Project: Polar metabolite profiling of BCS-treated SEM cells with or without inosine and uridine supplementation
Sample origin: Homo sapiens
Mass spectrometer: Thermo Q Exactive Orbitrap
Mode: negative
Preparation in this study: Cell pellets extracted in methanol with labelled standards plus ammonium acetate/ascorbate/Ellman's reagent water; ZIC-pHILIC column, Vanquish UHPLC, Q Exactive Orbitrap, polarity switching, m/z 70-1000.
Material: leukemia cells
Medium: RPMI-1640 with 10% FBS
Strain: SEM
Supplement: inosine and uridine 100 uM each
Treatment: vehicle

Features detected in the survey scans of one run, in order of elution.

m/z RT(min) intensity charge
276.072 6.24 1.4e5 -
266.060 6.24 1.3e5 -
278.013 6.24 1.0e5 -
460.078 6.26 7.6e5 -
113.026 6.26 4.8e5 -
397.041 6.26 1.7e5 -
679.019 6.26 1.5e5 -
379.006 6.28 1.3e6 -
232.974 6.28 1.3e6 -
242.982 6.28 1.2e6 -
277.943 6.28 1.2e6 -
257.996 6.28 1.1e6 -
257.967 6.28 1.0e6 -
227.005 6.28 9.7e5 -
87.885 6.28 9.4e5 -
625.951 6.28 9.2e5 1
199.011 6.28 9.1e5 -
233.982 6.28 9.0e5 -
218.036 6.28 8.2e5 -
422.996 6.28 8.2e5 -
321.985 6.28 7.8e5 -
395.174 6.28 6.7e5 -
323.043 6.28 6.7e5 -
301.011 6.28 6.5e5 -
154.964 6.28 6.3e5 -
216.979 6.28 5.6e5 -
408.059 6.28 5.5e5 -
124.995 6.28 5.4e5 -
152.986 6.28 5.3e5 -
245.982 6.28 5.3e5 -
394.763 6.28 5.2e5 -
226.019 6.28 4.9e5 -
394.914 6.28 4.9e5 -
287.058 6.28 4.9e5 -
230.982 6.28 4.7e5 -
203.995 6.28 4.6e5 -
427.940 6.28 4.4e5 -
274.000 6.28 4.3e5 -
204.979 6.28 3.8e5 -
201.993 6.28 3.5e5 -
425.003 6.28 3.4e5 -
171.016 6.28 3.4e5 -
126.021 6.28 3.1e5 -
164.990 6.28 3.1e5 -
261.996 6.28 2.7e5 -
312.172 6.28 2.6e5 -
199.171 6.28 2.2e5 -
435.078 6.28 2.1e5 -
152.036 6.28 2.1e5 -
394.746 6.28 1.9e5 -
389.053 6.28 1.9e5 -
167.006 6.28 1.9e5 -
108.004 6.28 1.9e5 -
126.906 6.28 1.7e5 -
139.995 6.28 1.5e5 -
112.005 6.28 1.4e5 -
394.042 6.28 1.3e5 -
245.971 6.30 1.0e6 -
394.923 6.30 4.6e5 -
297.046 6.30 3.2e5 -
159.031 6.30 2.7e5 -
149.047 6.30 1.7e5 -
210.984 6.30 1.2e5 -
375.074 6.32 8.5e5 1
212.076 6.32 4.5e5 -
129.016 6.32 1.9e5 -
191.014 6.32 1.8e5 -
131.017 6.32 1.8e5 -
170.011 6.32 1.3e5 -
530.120 6.32 1.2e5 -
458.902 6.32 1.0e5 -
393.981 6.32 8.1e4 -
88.004 6.34 1.2e6 -
320.043 6.34 1.1e6 -
75.009 6.34 8.7e5 -
487.094 6.34 4.9e5 1
113.026 6.34 4.2e5 -
469.084 6.34 3.4e5 -
151.062 6.34 3.2e5 -
398.058 6.34 3.1e5 -
260.054 6.34 2.8e5 -
125.026 6.34 2.1e5 -
522.077 6.34 2.0e5 -
85.004 6.34 1.7e5 -
279.036 6.34 1.3e5 -
478.073 6.34 6.9e4 -
405.047 6.36 1.1e6 -
476.085 6.36 1.0e6 1
523.074 6.36 6.6e5 1
283.264 6.36 5.9e5 -
319.047 6.36 3.4e5 -
295.885 6.36 2.9e5 -
374.077 6.36 2.6e5 -
515.088 6.36 2.2e5 -
848.607 6.36 2.0e5 1
115.078 6.36 1.4e5 -
261.043 6.36 1.4e5 -
199.026 6.36 1.3e5 -
189.092 6.36 1.3e5 -
171.104 6.36 1.2e5 -
